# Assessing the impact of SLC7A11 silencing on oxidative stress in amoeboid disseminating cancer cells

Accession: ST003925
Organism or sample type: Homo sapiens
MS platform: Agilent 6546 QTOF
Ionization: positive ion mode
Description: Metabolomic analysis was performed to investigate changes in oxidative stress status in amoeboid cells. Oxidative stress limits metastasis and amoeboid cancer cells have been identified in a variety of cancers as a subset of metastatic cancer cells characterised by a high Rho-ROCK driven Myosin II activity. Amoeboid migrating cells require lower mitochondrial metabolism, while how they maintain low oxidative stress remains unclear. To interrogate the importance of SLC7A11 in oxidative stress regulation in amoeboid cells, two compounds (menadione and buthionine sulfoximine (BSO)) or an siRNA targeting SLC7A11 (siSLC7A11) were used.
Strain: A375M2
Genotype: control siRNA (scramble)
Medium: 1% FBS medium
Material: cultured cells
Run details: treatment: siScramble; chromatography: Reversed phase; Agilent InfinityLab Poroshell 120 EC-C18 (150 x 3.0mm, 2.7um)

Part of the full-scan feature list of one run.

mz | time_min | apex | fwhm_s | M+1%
846.210 | 9.27 | 9.0e3 | 5 | 42
282.083 | 9.27 | 8.6e3 | 13 | -
786.903 | 9.27 | 6.8e3 | 14 | -
266.104 | 9.27 | 5.9e3 | 12 | -
472.157 | 9.27 | 5.8e3 | 5 | -
539.981 | 9.27 | 5.7e3 | 14 | -
344.043 | 9.27 | 5.7e3 | 13 | -
101.011 | 9.27 | 5.6e3 | 14 | -
742.930 | 9.27 | 5.6e3 | 14 | -
462.842 | 9.27 | 5.4e3 | 27 | -
490.097 | 9.29 | 2.5e4 | 13 | 34
127.065 | 9.29 | 2.4e4 | 14 | -
512.090 | 9.29 | 1.9e4 | 15 | -
396.896 | 9.29 | 1.7e4 | 18 | -
124.060 | 9.29 | 1.2e4 | 16 | -
681.170 | 9.29 | 1.2e4 | 6 | -
120.080 | 9.29 | 1.1e4 | 7 | -
287.084 | 9.29 | 9.8e3 | 13 | -
632.790 | 9.29 | 7.9e3 | 18 | -
142.015 | 9.29 | 7.2e3 | 14 | -
752.889 | 9.29 | 6.6e3 | 14 | -
551.000 | 9.29 | 6.2e3 | 14 | -
533.938 | 9.30 | 1.5e4 | 15 | -
342.998 | 9.30 | 9.4e3 | 10 | -
704.013 | 9.30 | 8.1e3 | 14 | 47
560.961 | 9.30 | 7.3e3 | 12 | -
420.855 | 9.30 | 7.0e3 | 21 | -
698.965 | 9.30 | 7.0e3 | 13 | -
474.118 | 9.30 | 6.8e3 | 12 | -
487.044 | 9.30 | 6.8e3 | 11 | -
339.964 | 9.30 | 6.4e3 | 14 | -
683.037 | 9.30 | 5.7e3 | 12 | -
742.941 | 9.30 | 5.5e3 | 13 | -
182.020 | 9.32 | 2.2e4 | 16 | -
418.878 | 9.32 | 1.6e4 | 17 | -
621.864 | 9.32 | 1.0e4 | 14 | -
661.153 | 9.32 | 9.9e3 | 13 | 43
167.059 | 9.32 | 9.4e3 | 14 | -
112.006 | 9.32 | 8.5e3 | 16 | -
150.075 | 9.32 | 8.2e3 | 14 | -
409.182 | 9.32 | 8.1e3 | 6 | -
764.916 | 9.32 | 6.9e3 | 15 | -
720.949 | 9.32 | 6.7e3 | 14 | -
609.833 | 9.32 | 6.1e3 | 15 | -
507.075 | 9.32 | 6.1e3 | 13 | -
557.896 | 9.32 | 5.9e3 | 15 | -
797.825 | 9.32 | 5.4e3 | 9 | -
934.865 | 9.32 | 5.4e3 | 15 | -
555.918 | 9.34 | 2.4e4 | 13 | -
577.901 | 9.34 | 2.2e4 | 15 | 15
434.844 | 9.34 | 1.8e4 | 67 | -
331.085 | 9.34 | 1.7e4 | 13 | 25
714.942 | 9.34 | 1.7e4 | 13 | 23
736.922 | 9.34 | 1.4e4 | 14 | 20
571.884 | 9.34 | 1.2e4 | 16 | -
369.041 | 9.34 | 1.2e4 | 10 | 29
456.826 | 9.34 | 1.1e4 | 66 | -
610.806 | 9.34 | 9.8e3 | 54 | -
632.787 | 9.34 | 7.9e3 | 48 | -
534.081 | 9.34 | 7.7e3 | 8 | -
753.861 | 9.34 | 6.9e3 | 12 | -
699.120 | 9.34 | 6.2e3 | 7 | -
1013.224 | 9.34 | 5.6e3 | 5 | -
365.968 | 9.35 | 2.6e4 | 14 | -
848.186 | 9.35 | 2.6e4 | 7 | 36
682.037 | 9.35 | 2.4e4 | 12 | -
202.924 | 9.35 | 2.1e4 | 27 | -
100.027 | 9.35 | 1.8e4 | 15 | -
599.882 | 9.35 | 1.5e4 | 14 | 18
668.047 | 9.35 | 1.0e4 | 12 | -
531.007 | 9.35 | 9.3e3 | 11 | -
572.994 | 9.35 | 9.2e3 | 14 | -
380.958 | 9.35 | 8.7e3 | 16 | -
524.005 | 9.35 | 8.1e3 | 9 | -
769.827 | 9.35 | 7.8e3 | 15 | -
593.864 | 9.35 | 7.6e3 | 17 | -
599.387 | 9.35 | 7.4e3 | 7 | 46
183.015 | 9.35 | 7.3e3 | 16 | -
654.770 | 9.35 | 7.2e3 | 11 | -
341.041 | 9.35 | 7.1e3 | 11 | -
791.808 | 9.35 | 7.0e3 | 13 | -
394.851 | 9.35 | 6.7e3 | 69 | -
738.033 | 9.35 | 6.1e3 | 13 | -
155.154 | 9.35 | 5.6e3 | 8 | -
775.843 | 9.35 | 5.5e3 | 15 | -
780.886 | 9.35 | 5.3e3 | 16 | -
265.102 | 9.37 | 2.2e4 | 13 | -
544.994 | 9.37 | 2.2e4 | 14 | 16
452.149 | 9.37 | 2.0e4 | 13 | 35
440.860 | 9.37 | 1.1e4 | 17 | -
220.944 | 9.37 | 1.0e4 | 18 | -
112.978 | 9.37 | 1.0e4 | 15 | -
758.903 | 9.37 | 7.9e3 | 14 | -
524.995 | 9.37 | 7.6e3 | 13 | -
726.000 | 9.37 | 6.3e3 | 10 | -
594.840 | 9.37 | 6.0e3 | 26 | 43
401.939 | 9.39 | 2.5e4 | 16 | 12
407.955 | 9.39 | 1.8e4 | 15 | -
496.113 | 9.39 | 1.7e4 | 14 | -
677.129 | 9.39 | 8.6e3 | 14 | 44
732.015 | 9.39 | 8.5e3 | 15 | -
719.983 | 9.39 | 6.2e3 | 14 | -
513.093 | 9.39 | 5.5e3 | 13 | -
671.113 | 9.39 | 5.5e3 | 12 | -
275.145 | 9.40 | 1.2e4 | 5 | -
316.210 | 9.40 | 8.7e3 | 6 | -
114.091 | 9.42 | 2.1e4 | 9 | -
615.204 | 9.44 | 6.1e3 | 10 | -
377.143 | 9.44 | 5.8e3 | 7 | -
187.096 | 9.45 | 8.0e3 | 8 | -
407.187 | 9.47 | 1.4e4 | 7 | 23
121.050 | 9.47 | 6.4e3 | 60 | -
136.061 | 9.47 | 6.2e3 | 33 | -
351.091 | 9.49 | 7.4e3 | 6 | -
315.013 | 9.49 | 7.2e3 | 5 | -
372.120 | 9.50 | 2.4e4 | 6 | 18
107.048 | 9.50 | 1.8e4 | 6 | 14
165.054 | 9.50 | 1.7e4 | 7 | -
123.044 | 9.50 | 1.2e4 | 6 | -
251.101 | 9.50 | 1.2e4 | 5 | 15
134.059 | 9.50 | 9.4e3 | 6 | -
521.036 | 9.50 | 8.7e3 | 6 | -
119.048 | 9.50 | 6.0e3 | 5 | -
696.535 | 9.52 | 2.7e4 | 5 | 53
359.762 | 9.52 | 9.0e3 | 5 | 64
180.071 | 9.52 | 6.3e3 | 11 | -
432.278 | 9.54 | 1.5e4 | 6 | 29
370.159 | 9.54 | 1.3e4 | 6 | -
415.252 | 9.54 | 6.2e3 | 4 | -
195.112 | 9.55 | 1.7e4 | 8 | -
756.119 | 9.55 | 1.4e4 | 13 | 36
287.096 | 9.55 | 7.8e3 | 5 | -
155.117 | 9.55 | 7.0e3 | 5 | -
949.060 | 9.55 | 6.6e3 | 13 | -
143.081 | 9.55 | 6.2e3 | 10 | -
169.133 | 9.55 | 6.2e3 | 5 | -
453.207 | 9.55 | 6.1e3 | 5 | -
247.105 | 9.55 | 5.9e3 | 6 | -
392.141 | 9.55 | 5.7e3 | 6 | -
299.569 | 9.55 | 5.6e3 | 14 | -
847.255 | 9.55 | 5.5e3 | 9 | 67
405.524 | 9.57 | 1.2e4 | 14 | -
212.037 | 9.57 | 1.2e4 | 12 | -
320.120 | 9.57 | 1.2e4 | 6 | -
128.070 | 9.57 | 9.4e3 | 10 | -
113.005 | 9.57 | 6.4e3 | 11 | -
298.138 | 9.57 | 5.9e3 | 6 | -
133.031 | 9.59 | 1.2e4 | 5 | -
800.089 | 9.59 | 9.0e3 | 16 | -
618.113 | 9.59 | 8.4e3 | 14 | 28
816.056 | 9.59 | 7.0e3 | 15 | -
197.989 | 9.59 | 5.4e3 | 13 | -
158.026 | 9.60 | 2.6e4 | 12 | -
778.109 | 9.60 | 1.7e4 | 14 | 36
297.086 | 9.60 | 1.3e4 | 6 | -
1137.341 | 9.60 | 1.2e4 | 9 | 59
756.129 | 9.60 | 1.1e4 | 9 | 30
810.041 | 9.60 | 1.0e4 | 14 | -
290.581 | 9.60 | 9.3e3 | 13 | 32
416.110 | 9.60 | 7.7e3 | 11 | 28
954.071 | 9.60 | 7.6e3 | 14 | 49
758.107 | 9.60 | 7.5e3 | 14 | 40
227.101 | 9.60 | 7.3e3 | 6 | -
560.232 | 9.60 | 7.0e3 | 9 | -
386.550 | 9.60 | 6.2e3 | 14 | -
748.361 | 9.60 | 5.9e3 | 7 | 55
1145.998 | 9.60 | 5.8e3 | 14 | -
317.542 | 9.60 | 5.6e3 | 14 | -
120.080 | 9.60 | 5.4e3 | 22 | -
287.068 | 9.62 | 2.2e4 | 12 | 18
340.258 | 9.62 | 2.1e4 | 6 | 23
455.158 | 9.62 | 1.9e4 | 12 | 29
209.091 | 9.62 | 1.7e4 | 12 | -
794.073 | 9.62 | 1.7e4 | 14 | 29
948.057 | 9.62 | 1.7e4 | 11 | -
255.096 | 9.62 | 1.5e4 | 12 | -
1115.360 | 9.62 | 1.1e4 | 9 | 52
986.003 | 9.62 | 8.0e3 | 14 | -
624.129 | 9.62 | 7.8e3 | 15 | 40
932.087 | 9.62 | 7.8e3 | 12 | 42
272.184 | 9.62 | 6.6e3 | 5 | -
311.066 | 9.62 | 6.6e3 | 9 | -
992.017 | 9.62 | 6.5e3 | 16 | 44
1153.306 | 9.62 | 6.1e3 | 9 | 56
421.165 | 9.62 | 6.0e3 | 7 | -
267.079 | 9.64 | 2.3e4 | 13 | 23
275.566 | 9.64 | 9.4e3 | 12 | 29
204.038 | 9.64 | 6.2e3 | 13 | -
358.105 | 9.64 | 5.8e3 | 13 | -
113.023 | 9.65 | 2.3e4 | 28 | -
277.078 | 9.65 | 1.3e4 | 6 | -
970.035 | 9.65 | 1.0e4 | 15 | -
474.193 | 9.65 | 1.0e4 | 5 | -
795.072 | 9.65 | 6.3e3 | 12 | 53
249.156 | 9.67 | 1.3e4 | 21 | 16
147.091 | 9.69 | 1.6e4 | 6 | -
451.213 | 9.69 | 1.5e4 | 6 | 30
266.137 | 9.69 | 6.2e3 | 6 | -
110.008 | 9.69 | 6.0e3 | 66 | -
569.221 | 9.69 | 5.9e3 | 5 | -
283.072 | 9.70 | 5.6e3 | 5 | -
239.966 | 9.72 | 1.1e4 | 88 | -
127.072 | 9.72 | 6.6e3 | 31 | -
196.916 | 9.74 | 1.4e4 | 49 | -
476.304 | 9.74 | 1.3e4 | 5 | 31
429.142 | 9.74 | 1.3e4 | 11 | 23
118.122 | 9.74 | 8.0e3 | 5 | -
171.112 | 9.74 | 7.3e3 | 7 | -
497.234 | 9.74 | 6.4e3 | 5 | -
394.851 | 9.74 | 6.1e3 | 65 | -
251.101 | 9.75 | 1.1e4 | 9 | -
136.930 | 9.75 | 9.0e3 | 80 | -
341.077 | 9.75 | 5.4e3 | 20 | -
214.927 | 9.77 | 1.8e4 | 23 | -
298.869 | 9.77 | 1.6e4 | 88 | -
376.892 | 9.77 | 1.0e4 | 89 | -
326.116 | 9.77 | 7.2e3 | 10 | -
198.940 | 9.79 | 2.0e4 | 95 | -
109.942 | 9.79 | 1.0e4 | 63 | -
102.091 | 9.79 | 7.6e3 | 7 | -
414.839 | 9.79 | 6.5e3 | 87 | -
282.892 | 9.80 | 8.6e3 | 72 | -
304.886 | 9.80 | 8.2e3 | 69 | -
264.131 | 9.80 | 6.3e3 | 6 | -
619.412 | 9.82 | 1.2e4 | 6 | 31
200.929 | 9.82 | 8.4e3 | 83 | -
398.873 | 9.82 | 8.1e3 | 74 | -
169.075 | 9.82 | 7.4e3 | 6 | -
215.124 | 9.84 | 2.8e4 | 7 | 11
456.825 | 9.84 | 1.0e4 | 73 | -
195.112 | 9.84 | 8.2e3 | 10 | -
374.915 | 9.84 | 7.2e3 | 34 | -
102.943 | 9.84 | 7.1e3 | 89 | -
278.905 | 9.84 | 6.2e3 | 83 | -
922.010 | 9.84 | 5.5e3 | 8 | -
180.929 | 9.86 | 1.9e4 | 92 | -
302.891 | 9.86 | 8.0e3 | 82 | -
171.098 | 9.87 | 2.5e4 | 7 | -
613.246 | 9.87 | 6.8e3 | 5 | -
495.239 | 9.89 | 1.4e4 | 6 | 38
144.174 | 9.89 | 1.1e4 | 5 | -
300.216 | 9.89 | 1.0e4 | 6 | -
269.112 | 9.89 | 9.9e3 | 9 | -
498.801 | 9.91 | 5.7e3 | 5 | -
520.331 | 9.92 | 1.3e4 | 5 | 28
610.804 | 9.92 | 8.8e3 | 61 | -
218.910 | 9.92 | 6.4e3 | 77 | -
239.124 | 9.92 | 6.1e3 | 7 | -
334.221 | 9.94 | 1.5e4 | 5 | -
648.751 | 9.94 | 6.0e3 | 46 | -
588.823 | 9.96 | 9.0e3 | 79 | -
416.226 | 9.96 | 6.6e3 | 9 | -
236.909 | 9.96 | 6.0e3 | 18 | -
626.774 | 9.96 | 5.9e3 | 7 | -
372.870 | 9.97 | 7.8e3 | 77 | -
246.933 | 9.99 | 1.5e4 | 100 | -
288.179 | 9.99 | 1.4e4 | 5 | -
609.306 | 9.99 | 5.9e3 | 5 | -
158.968 | 10.01 | 7.5e3 | 88 | -
320.157 | 10.01 | 5.6e3 | 5 | -
374.912 | 10.01 | 5.4e3 | 6 | -
218.939 | 10.02 | 1.4e4 | 93 | -
370.159 | 10.02 | 1.1e4 | 5 | -
134.099 | 10.02 | 6.6e3 | 61 | -
297.087 | 10.04 | 2.8e4 | 7 | 18
202.085 | 10.04 | 1.2e4 | 4 | -
732.494 | 10.04 | 9.3e3 | 5 | -
539.265 | 10.06 | 1.3e4 | 5 | 36
133.031 | 10.06 | 8.0e3 | 6 | -
1263.339 | 10.06 | 6.6e3 | 7 | -
1122.737 | 10.06 | 6.4e3 | 5 | -
1122.968 | 10.06 | 5.5e3 | 6 | 107
295.125 | 10.07 | 1.7e4 | 5 | -
564.357 | 10.07 | 1.4e4 | 5 | 32
1263.463 | 10.07 | 7.0e3 | 7 | -
1263.207 | 10.07 | 6.6e3 | 5 | 77
186.057 | 10.07 | 6.6e3 | 5 | -
1123.080 | 10.07 | 6.0e3 | 11 | -
453.342 | 10.11 | 1.3e4 | 5 | -
604.790 | 10.11 | 8.8e3 | 87 | -
116.088 | 10.11 | 5.7e3 | 58 | -
212.156 | 10.12 | 2.8e4 | 6 | -
229.154 | 10.12 | 1.9e4 | 5 | -
471.059 | 10.12 | 1.6e4 | 5 | -
301.112 | 10.12 | 1.4e4 | 6 | -
251.101 | 10.12 | 1.4e4 | 6 | -
819.245 | 10.12 | 1.1e4 | 10 | -
112.111 | 10.12 | 9.5e3 | 7 | -
1023.673 | 10.12 | 9.4e3 | 5 | -
1023.430 | 10.12 | 8.8e3 | 7 | -
290.137 | 10.12 | 8.1e3 | 4 | -
818.847 | 10.12 | 8.0e3 | 5 | 126
910.276 | 10.12 | 7.2e3 | 8 | -
493.040 | 10.12 | 7.1e3 | 4 | -
910.262 | 10.12 | 6.7e3 | 7 | -
295.095 | 10.12 | 6.6e3 | 5 | -
458.156 | 10.12 | 6.4e3 | 4 | -
158.117 | 10.12 | 5.6e3 | 4 | -
290.195 | 10.14 | 2.0e4 | 5 | -
101.070 | 10.14 | 1.8e4 | 5 | -
115.086 | 10.14 | 1.8e4 | 5 | -
819.144 | 10.14 | 1.7e4 | 7 | -
334.115 | 10.14 | 1.6e4 | 6 | -
818.945 | 10.14 | 1.5e4 | 8 | -
819.045 | 10.14 | 1.3e4 | 9 | -
144.065 | 10.14 | 1.2e4 | 5 | -
909.935 | 10.14 | 1.2e4 | 6 | -
954.737 | 10.14 | 1.1e4 | 9 | -
909.825 | 10.14 | 1.1e4 | 11 | 101
744.589 | 10.14 | 9.7e3 | 9 | -
744.862 | 10.14 | 9.3e3 | 9 | -
1023.554 | 10.14 | 9.0e3 | 7 | -
744.677 | 10.14 | 8.1e3 | 9 | -
183.148 | 10.14 | 8.1e3 | 4 | -
113.070 | 10.14 | 7.7e3 | 4 | -
374.914 | 10.14 | 6.9e3 | 6 | -
909.713 | 10.14 | 6.9e3 | 8 | 176
744.951 | 10.14 | 6.5e3 | 6 | -
169.133 | 10.14 | 6.0e3 | 4 | -
912.375 | 10.14 | 5.8e3 | 5 | -
922.010 | 10.14 | 5.4e3 | 13 | -
779.881 | 10.16 | 2.4e4 | 8 | -
857.167 | 10.16 | 2.3e4 | 8 | 117
714.726 | 10.16 | 2.2e4 | 9 | -
190.179 | 10.16 | 2.1e4 | 5 | -
1071.330 | 10.16 | 1.9e4 | 9 | 102
952.294 | 10.16 | 1.7e4 | 7 | 190
1071.205 | 10.16 | 1.7e4 | 7 | 114
714.475 | 10.16 | 1.6e4 | 6 | 133
779.972 | 10.16 | 1.5e4 | 7 | -
1224.662 | 10.16 | 1.5e4 | 7 | -
781.698 | 10.16 | 1.5e4 | 6 | -
857.867 | 10.16 | 1.4e4 | 7 | -
781.516 | 10.16 | 1.2e4 | 12 | -
857.068 | 10.16 | 1.2e4 | 10 | -
142.158 | 10.16 | 1.1e4 | 4 | -
1074.198 | 10.16 | 1.0e4 | 7 | -
1169.630 | 10.16 | 9.4e3 | 5 | -
1074.323 | 10.16 | 9.4e3 | 8 | -
744.770 | 10.16 | 9.4e3 | 11 | -
781.333 | 10.16 | 9.2e3 | 6 | -
959.844 | 10.16 | 8.2e3 | 6 | -
659.672 | 10.16 | 8.0e3 | 6 | -
744.496 | 10.16 | 7.8e3 | 6 | -
910.377 | 10.16 | 7.5e3 | 8 | -
1077.077 | 10.16 | 7.5e3 | 11 | -
1074.073 | 10.16 | 7.3e3 | 10 | -
716.558 | 10.16 | 7.2e3 | 8 | -
716.728 | 10.16 | 7.1e3 | 6 | -
716.640 | 10.16 | 6.9e3 | 5 | -
653.333 | 10.16 | 6.8e3 | 5 | -
1023.299 | 10.16 | 6.7e3 | 5 | 137
859.263 | 10.16 | 6.6e3 | 7 | -
953.185 | 10.16 | 6.5e3 | 9 | -
864.067 | 10.16 | 6.5e3 | 8 | -
1076.947 | 10.16 | 6.4e3 | 9 | -
1224.948 | 10.16 | 6.2e3 | 6 | -
821.238 | 10.16 | 6.2e3 | 5 | -
878.658 | 10.16 | 6.2e3 | 7 | -
874.852 | 10.16 | 6.0e3 | 11 | -
959.730 | 10.16 | 6.0e3 | 13 | 101
797.514 | 10.16 | 5.9e3 | 5 | -
877.261 | 10.16 | 5.9e3 | 5 | -
1249.798 | 10.16 | 5.8e3 | 9 | -
783.422 | 10.16 | 5.8e3 | 4 | -
783.606 | 10.16 | 5.8e3 | 10 | -
1071.086 | 10.16 | 5.7e3 | 10 | -
972.293 | 10.16 | 5.7e3 | 15 | -
933.931 | 10.16 | 5.6e3 | 6 | -
659.904 | 10.16 | 5.6e3 | 11 | -
956.735 | 10.16 | 5.5e3 | 8 | 91
1077.202 | 10.16 | 5.5e3 | 8 | -
875.263 | 10.16 | 5.4e3 | 10 | -
962.175 | 10.16 | 5.3e3 | 8 | -
714.643 | 10.17 | 2.8e4 | 8 | -
1071.581 | 10.17 | 2.8e4 | 6 | -
952.405 | 10.17 | 2.5e4 | 8 | 125
714.560 | 10.17 | 2.5e4 | 8 | 95
1071.456 | 10.17 | 2.4e4 | 8 | -
779.336 | 10.17 | 2.0e4 | 7 | -
781.607 | 10.17 | 1.9e4 | 8 | -
859.665 | 10.17 | 1.9e4 | 8 | -
857.768 | 10.17 | 1.9e4 | 8 | -
859.766 | 10.17 | 1.9e4 | 7 | -
954.961 | 10.17 | 1.6e4 | 7 | -
859.567 | 10.17 | 1.6e4 | 7 | -
952.961 | 10.17 | 1.4e4 | 8 | -
714.976 | 10.17 | 1.3e4 | 9 | -
779.244 | 10.17 | 1.3e4 | 8 | -
955.295 | 10.17 | 1.2e4 | 8 | -
781.423 | 10.17 | 1.2e4 | 8 | -
954.848 | 10.17 | 1.2e4 | 6 | 131
1071.956 | 10.17 | 1.1e4 | 7 | -
1224.522 | 10.17 | 1.1e4 | 10 | -
830.424 | 10.17 | 1.0e4 | 8 | 89
1224.234 | 10.17 | 1.0e4 | 9 | -
780.064 | 10.17 | 1.0e4 | 6 | -
857.967 | 10.17 | 9.0e3 | 10 | -
861.864 | 10.17 | 8.9e3 | 10 | -
781.787 | 10.17 | 8.8e3 | 9 | -
